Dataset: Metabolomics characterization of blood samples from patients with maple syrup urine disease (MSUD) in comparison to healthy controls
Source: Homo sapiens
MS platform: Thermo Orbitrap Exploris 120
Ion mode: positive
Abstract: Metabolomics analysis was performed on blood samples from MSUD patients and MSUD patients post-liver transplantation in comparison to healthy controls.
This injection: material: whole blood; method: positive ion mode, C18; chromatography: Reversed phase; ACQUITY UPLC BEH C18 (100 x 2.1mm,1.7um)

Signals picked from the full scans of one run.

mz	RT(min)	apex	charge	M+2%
387.1356	6.40	2.5e6	-	-
468.3883	6.40	2.2e6	-	-
107.9670	6.40	2.1e6	-	-
614.4820	6.40	1.5e6	-	-
324.2888	6.40	1.4e6	-	-
575.4107	6.40	1.0e6	-	-
299.1746	6.40	9.7e5	-	-
245.1354	6.41	1.2e7	-	-
304.1804	6.41	5.3e6	-	-
429.3177	6.41	4.2e6	-	-
371.1619	6.41	4.1e6	-	-
508.3382	6.41	4.0e6	-	-
779.1495	6.41	2.6e6	1	50
282.2968	6.41	1.8e6	-	-
424.2810	6.41	1.7e6	-	-
331.2082	6.41	1.2e6	-	-
84.0859	6.41	7.7e5	-	-
339.2887	6.42	1.1e7	1	-
84.0670	6.42	3.9e6	-	-
266.2471	6.42	2.9e6	-	-
84.0788	6.42	2.7e6	-	-
476.2737	6.42	2.0e6	-	-
336.3250	6.42	1.9e6	-	-
82.9453	6.42	1.9e6	-	-
570.4560	6.42	1.8e6	-	-
285.2975	6.42	1.7e6	-	-
417.2448	6.42	1.6e6	-	-
528.4608	6.42	1.5e6	-	-
282.1913	6.42	1.3e6	-	-
223.0633	6.42	1.2e6	-	-
191.1209	6.42	1.2e6	-	-
475.2865	6.42	1.0e6	-	-
299.0607	6.42	9.7e5	-	-
237.2208	6.42	1.3e7	1	-
219.2103	6.42	7.9e6	1	-
454.2915	6.42	5.6e6	-	-
407.2759	6.42	3.1e6	-	-
507.4870	6.42	1.9e6	-	-
528.4970	6.42	1.8e6	-	-
540.2449	6.42	1.2e6	-	-
215.1250	6.42	1.1e6	-	-
780.5520	6.43	5.6e6	-	-
385.2920	6.43	3.3e6	-	-
203.1275	6.43	2.4e6	-	-
114.8929	6.43	1.6e6	-	-
504.1065	6.43	9.5e5	-	-
533.5028	6.44	1.2e7	1	-
502.2894	6.44	7.8e6	1	-
518.2629	6.44	3.3e6	-	-
185.1727	6.44	3.1e6	-	-
484.4711	6.44	3.1e6	-	-
524.2966	6.44	2.6e6	-	-
340.2404	6.44	2.3e6	-	-
485.4747	6.44	1.6e6	-	-
276.1224	6.44	1.6e6	-	-
189.1635	6.45	8.3e6	-	-
184.0730	6.45	4.7e6	-	-
357.2671	6.45	3.1e6	-	-
143.1259	6.45	2.7e6	-	-
557.5028	6.45	2.2e6	-	-
318.2189	6.45	1.9e6	-	-
131.0854	6.45	1.9e6	-	-
359.2032	6.45	1.8e6	-	-
98.9844	6.45	1.8e6	-	-
139.9145	6.45	1.3e6	-	-
121.1012	6.45	1.4e7	1	-
175.1479	6.45	1.3e7	1	-
161.1323	6.45	1.3e7	-	-
123.1168	6.45	1.1e7	-	-
238.2162	6.45	9.9e6	-	-
182.1538	6.45	9.1e6	-	-
302.2446	6.45	8.7e6	1	-
168.1380	6.45	5.6e6	-	-
151.1116	6.45	5.0e6	-	-
153.1272	6.45	4.8e6	-	-
283.2731	6.45	4.3e6	-	-
221.1897	6.45	4.0e6	-	-
221.2260	6.45	2.7e6	-	-
467.3327	6.45	1.5e6	-	-
167.1064	6.45	1.3e6	-	-
196.1693	6.46	1.2e7	1	-
163.1479	6.46	1.2e7	-	-
147.1166	6.46	1.0e7	-	-
207.1740	6.46	9.2e6	-	-
107.0857	6.46	9.0e6	-	-
193.1585	6.46	6.9e6	-	-
165.1636	6.46	6.9e6	-	-
70.0648	6.46	6.5e6	-	-
179.1791	6.46	6.4e6	-	-
179.1427	6.46	6.4e6	-	-
181.1583	6.46	6.1e6	-	-
262.2525	6.46	5.4e6	-	-
479.3331	6.46	5.4e6	-	-
165.1272	6.46	5.3e6	-	-
154.1225	6.46	4.8e6	-	-
151.1480	6.46	3.7e6	-	-
70.0660	6.46	3.5e6	-	-
203.1791	6.46	3.3e6	-	-
140.1068	6.46	3.0e6	-	-
385.1774	6.46	2.9e6	-	-
781.5545	6.46	2.8e6	-	-
123.0805	6.46	2.5e6	-	-
362.2408	6.46	2.3e6	-	-
427.3609	6.46	2.1e6	-	-
348.2374	6.46	2.0e6	-	-
136.1201	6.46	1.8e6	-	-
443.3334	6.46	1.7e6	-	-
380.1873	6.46	1.7e6	-	-
763.1756	6.46	1.5e6	-	-
133.1011	6.47	1.0e7	-	-
97.0651	6.47	5.1e6	-	-
137.1323	6.47	4.8e6	-	-
79.0547	6.47	4.1e6	-	-
137.0960	6.47	4.0e6	-	-
225.2088	6.47	3.5e6	-	-
132.1018	6.47	3.1e6	-	-
131.1623	6.47	2.7e6	-	-
419.2768	6.47	2.4e6	-	-
117.0700	6.47	2.3e6	-	-
167.1540	6.47	2.1e6	-	-
495.3080	6.47	2.1e6	-	-
370.1589	6.47	1.5e6	-	-
70.3158	6.47	1.4e6	-	-
123.9407	6.47	1.4e6	-	-
534.2942	6.48	4.7e6	-	-
476.2529	6.48	3.8e6	-	-
477.3184	6.48	3.1e6	-	-
439.3405	6.48	3.1e6	-	-
498.2349	6.48	2.7e6	-	-
398.2821	6.48	2.6e6	-	-
298.2218	6.48	2.0e6	-	-
102.1475	6.48	1.8e6	-	-
460.2791	6.49	1.3e7	1	-
518.3206	6.49	1.1e7	1	-
744.5510	6.49	3.4e6	-	-
338.3408	6.49	3.1e6	-	-
82.9453	6.49	1.7e6	-	-
163.0724	6.49	1.4e7	-	-
369.2599	6.49	1.3e7	1	-
251.1609	6.49	9.5e6	-	-
383.2755	6.49	9.1e6	1	-
517.3695	6.49	5.5e6	-	-
295.1872	6.49	5.2e6	-	-
342.2997	6.49	4.8e6	-	-
193.1192	6.49	4.4e6	-	-
319.1510	6.49	3.3e6	-	-
781.1479	6.49	2.9e6	-	-
503.1063	6.49	2.7e6	-	-
364.2812	6.49	2.6e6	-	-
360.2559	6.49	2.6e6	-	-
516.2944	6.49	2.5e6	-	-
391.2832	6.49	1.5e6	-	-
144.1745	6.49	1.4e6	-	-
675.5420	6.50	1.0e7	-	-
560.3105	6.50	8.6e6	-	-
512.5027	6.50	6.5e6	-	-
179.1036	6.50	5.0e6	-	-
806.5672	6.50	4.7e6	1	-
300.2894	6.50	3.9e6	-	-
486.2944	6.50	3.5e6	-	-
172.1693	6.50	1.5e6	-	-
339.2369	6.51	1.0e7	-	-
282.2214	6.51	8.5e6	-	-
281.1955	6.51	4.4e6	-	-
556.5288	6.51	2.1e6	-	-
297.2892	6.52	1.3e7	-	-
511.5184	6.52	1.2e7	-	-
239.2247	6.52	6.6e6	-	-
326.3049	6.52	4.2e6	-	-
228.1956	6.52	4.4e6	-	-
316.3202	6.52	4.1e6	-	-
85.0782	6.52	2.4e6	-	-
111.0806	6.53	6.3e6	-	-
125.0961	6.53	4.7e6	-	-
135.1167	6.54	1.5e7	-	-
676.5456	6.54	4.9e6	-	-
701.5574	6.54	4.8e6	-	-
581.3983	6.54	4.5e6	-	-
303.0564	6.54	3.8e6	-	-
408.3074	6.54	2.4e6	-	-
70.8205	6.54	2.0e6	-	-
80.1583	6.54	1.8e6	-	-
304.2606	6.55	1.5e7	1	-
704.5210	6.55	1.3e7	1	-
177.1635	6.55	8.7e6	-	-
191.1792	6.55	6.6e6	-	-
93.0702	6.55	6.5e6	-	-
209.1896	6.55	4.9e6	-	-
240.2681	6.55	4.9e6	-	-
299.3050	6.55	4.3e6	-	-
157.1414	6.55	4.0e6	-	-
452.3120	6.55	3.7e6	-	-
83.0495	6.55	3.1e6	-	-
80.0892	6.55	2.1e6	-	-
149.1322	6.56	1.1e7	1	-
70.5687	6.56	1.1e7	-	-
100.0759	6.56	7.0e6	-	-
70.5699	6.56	7.0e6	-	-
574.5344	6.56	6.4e6	2	-
264.2683	6.56	5.1e6	-	-
167.1428	6.56	4.7e6	-	-
281.0305	6.56	3.3e6	-	-
70.8196	6.56	2.9e6	-	-
283.5354	6.56	2.7e6	-	-
86.0968	6.56	2.3e6	-	-
106.0653	6.56	1.7e6	-	-
80.1685	6.56	1.7e6	-	-
481.3488	6.56	5.2e6	-	-
205.1948	6.56	4.6e6	-	-
480.3435	6.56	3.7e6	-	-
320.2345	6.56	2.9e6	-	-
678.5052	6.56	2.8e6	-	-
142.1589	6.56	2.2e6	-	-
482.3230	6.57	1.2e7	1	-
227.2195	6.57	4.1e6	-	-
86.0604	6.57	3.3e6	-	-
768.4918	6.57	3.2e6	-	-
195.1741	6.58	4.6e6	-	-
308.2940	6.59	1.5e7	1	-
463.3383	6.59	1.3e7	1	-
291.2676	6.59	4.5e6	-	-
458.3827	6.59	4.0e6	-	-
213.2038	6.59	3.3e6	-	-
465.3524	6.59	2.6e6	-	-
477.3195	6.59	2.5e6	-	-
337.2339	6.59	2.2e6	-	-
518.3206	6.59	1.8e6	-	-
466.3363	6.59	5.5e6	-	-
449.3777	6.59	2.2e6	-	-
270.2787	6.60	1.1e7	1	-
757.5553	6.60	5.8e6	1	-
84.0669	6.60	2.3e6	-	-
251.1610	6.60	2.2e6	-	-
133.1011	6.60	1.7e6	-	-
282.1855	6.61	1.0e7	1	-
379.2806	6.61	4.0e6	-	-
441.3561	6.61	2.6e6	-	-
357.2989	6.61	2.4e6	-	-
419.2767	6.61	2.2e6	-	-
90.0553	6.61	1.0e6	-	-
752.5183	6.62	5.2e6	1	-
323.2939	6.62	1.9e6	-	-
502.3773	6.62	1.7e6	-	-
302.1435	6.62	1.7e6	-	-
756.5524	6.63	1.4e7	-	-
296.2943	6.63	1.3e7	-	-
163.0388	6.63	2.8e6	-	-
480.3085	6.63	2.4e6	-	-
276.1224	6.63	1.9e6	-	-
223.2052	6.63	1.9e6	-	-
79.0420	6.63	1.1e6	-	-
778.5338	6.63	3.4e6	-	-
297.2894	6.63	2.7e6	-	-
398.2821	6.63	2.7e6	-	-
517.3683	6.63	2.0e6	-	-
115.0948	6.63	1.8e6	-	-
211.1933	6.63	1.8e6	-	-
161.1323	6.63	1.8e6	-	-
788.6151	6.63	1.3e6	-	-
157.1222	6.63	1.2e6	-	-
147.1167	6.63	1.1e6	-	-
488.3099	6.64	2.5e6	-	-
298.2218	6.64	2.4e6	-	-
302.2445	6.64	2.0e6	-	-
320.2553	6.64	1.9e6	-	-
114.0735	6.64	1.9e6	-	-
81.0703	6.65	5.7e6	-	-
487.2955	6.65	2.3e6	-	-
479.3322	6.65	2.2e6	-	-
295.1871	6.65	1.9e6	-	-
708.6486	6.65	1.9e6	-	-
339.2370	6.66	1.1e7	1	-
397.2789	6.66	1.0e7	-	-
89.1158	6.66	7.0e6	-	-
478.3886	6.66	4.1e6	-	-
74.0605	6.66	2.9e6	-	-
102.1317	6.66	2.6e6	-	-
282.3128	6.66	2.3e6	-	-
167.1541	6.66	2.0e6	-	-
118.0864	6.66	1.5e6	-	-
97.1014	6.66	1.4e6	-	-
279.2508	6.66	1.2e6	-	-
191.0699	6.66	9.0e6	-	-
167.0336	6.66	7.6e6	-	-
121.0285	6.66	7.6e6	-	-
454.2916	6.66	5.1e6	-	-
492.4035	6.66	4.8e6	-	-
531.3916	6.66	3.5e6	-	-
237.1454	6.66	3.4e6	-	-
782.5666	6.66	3.1e6	-	-
190.0495	6.66	3.1e6	-	-
280.1620	6.66	2.6e6	-	-
804.5469	6.66	2.3e6	-	-
500.3622	6.66	1.7e6	-	-
316.3202	6.66	1.7e6	-	-
80.1583	6.66	8.9e5	-	-
565.5655	6.67	1.4e7	1	16
589.5651	6.67	4.4e6	1	-
325.3207	6.67	3.2e6	-	-
77.5776	6.67	1.8e6	-	-
456.3232	6.67	1.6e6	-	-
225.1957	6.67	1.5e6	-	-
271.1873	6.67	1.5e6	-	-
509.2779	6.67	1.4e6	-	-
330.3360	6.67	1.4e6	-	-
110.0202	6.67	1.3e6	-	-
72.0450	6.67	1.3e6	-	-
71.0727	6.67	1.1e6	-	-
179.1792	6.67	1.1e6	-	-
593.5961	6.68	1.4e7	1	-
275.2724	6.68	1.2e7	1	-
301.1404	6.68	8.2e6	-	-
588.4308	6.68	2.7e6	-	-
362.2408	6.68	2.6e6	-	-
332.2916	6.68	2.5e6	-	-
388.3416	6.68	2.5e6	-	-
77.5763	6.68	2.0e6	-	-
400.3412	6.68	2.0e6	-	-
222.5651	6.68	1.4e6	-	-
73.9484	6.68	1.3e6	-	-
303.0526	6.68	1.2e6	-	-
84.0677	6.68	8.7e5	-	-
371.3147	6.69	1.1e7	1	-
409.2703	6.69	6.2e6	1	-
297.1010	6.69	4.7e6	-	-
381.2967	6.69	2.7e6	-	-
331.1451	6.69	2.3e6	-	-
81.0533	6.69	2.1e6	-	-
111.0204	6.69	1.4e6	-	-
219.2104	6.69	1.2e6	-	-
336.3253	6.70	4.3e6	-	-
182.9850	6.70	1.7e6	-	-
410.1645	6.70	9.8e5	-	-
223.1537	6.70	1.6e6	-	-
779.1490	6.70	1.5e6	-	-
249.1569	6.70	1.3e6	-	-
134.0712	6.71	3.4e6	-	-
255.2506	6.71	2.7e6	-	-
513.3622	6.71	1.7e6	-	-
504.3410	6.71	1.2e6	-	-
272.7941	6.72	1.2e6	-	-
330.7527	6.72	9.8e5	-	-
285.2890	6.73	1.7e6	-	-
143.1258	6.73	2.1e6	-	-
122.1257	6.73	1.9e6	-	-
561.4225	6.73	1.7e6	-	-
482.3590	6.73	1.7e6	-	-
416.3102	6.74	1.3e6	-	-
157.1221	6.74	1.2e6	-	-
135.0804	6.74	1.2e6	-	-
298.2063	6.74	1.0e6	-	-
456.3232	6.74	8.1e5	-	-
401.3406	6.75	5.6e6	1	-
214.8358	6.75	1.8e6	-	-
298.3099	6.76	1.3e6	-	-
562.3256	6.77	1.7e6	-	-
188.0704	6.77	1.6e6	-	-
111.0204	6.77	1.2e6	-	-
141.9127	6.77	1.1e6	-	-
404.6849	6.77	9.8e5	-	-
196.8648	6.77	9.7e5	-	-
270.7971	6.77	8.4e5	-	-
303.1877	6.77	8.3e5	-	-
107.9670	6.77	5.9e6	-	-
282.3024	6.77	2.1e6	-	-
255.8315	6.77	1.9e6	-	-
455.1645	6.77	1.6e6	-	-
255.2369	6.77	1.5e6	-	-
340.8087	6.77	1.4e6	-	-
151.0725	6.77	1.4e6	-	-
433.2407	6.77	8.9e5	-	-
438.2368	6.77	8.6e5	-	-
96.9221	6.78	1.5e7	-	-
524.3703	6.78	4.2e6	1	-
546.3514	6.78	3.4e6	1	-
744.5521	6.78	2.7e6	-	-
116.0707	6.78	1.8e6	-	-
441.2974	6.78	1.7e6	-	-
689.5580	6.78	1.2e6	-	-
794.5077	6.78	1.2e6	-	-
114.0663	6.78	1.0e6	-	-
228.8125	6.78	1.0e6	-	-
702.5404	6.78	8.7e5	-	-
371.7481	6.78	8.3e5	-	-
200.0470	6.79	1.4e7	1	35
154.0416	6.79	6.5e6	-	-
691.3954	6.79	3.1e6	-	-
653.4399	6.79	1.7e6	-	-
675.4215	6.79	1.6e6	-	-
670.4660	6.79	1.6e6	1	-
754.5244	6.79	1.2e6	-	-
316.3204	6.79	8.4e5	-	-
239.8577	6.80	2.4e6	-	-
156.0386	6.80	2.0e6	-	-
170.8541	6.80	2.0e6	-	-
419.3136	6.80	1.6e6	-	-
685.2019	6.80	1.1e6	-	-
80.9483	6.80	1.0e7	-	-
266.8765	6.80	1.5e6	-	-
88.1138	6.80	1.4e6	-	-
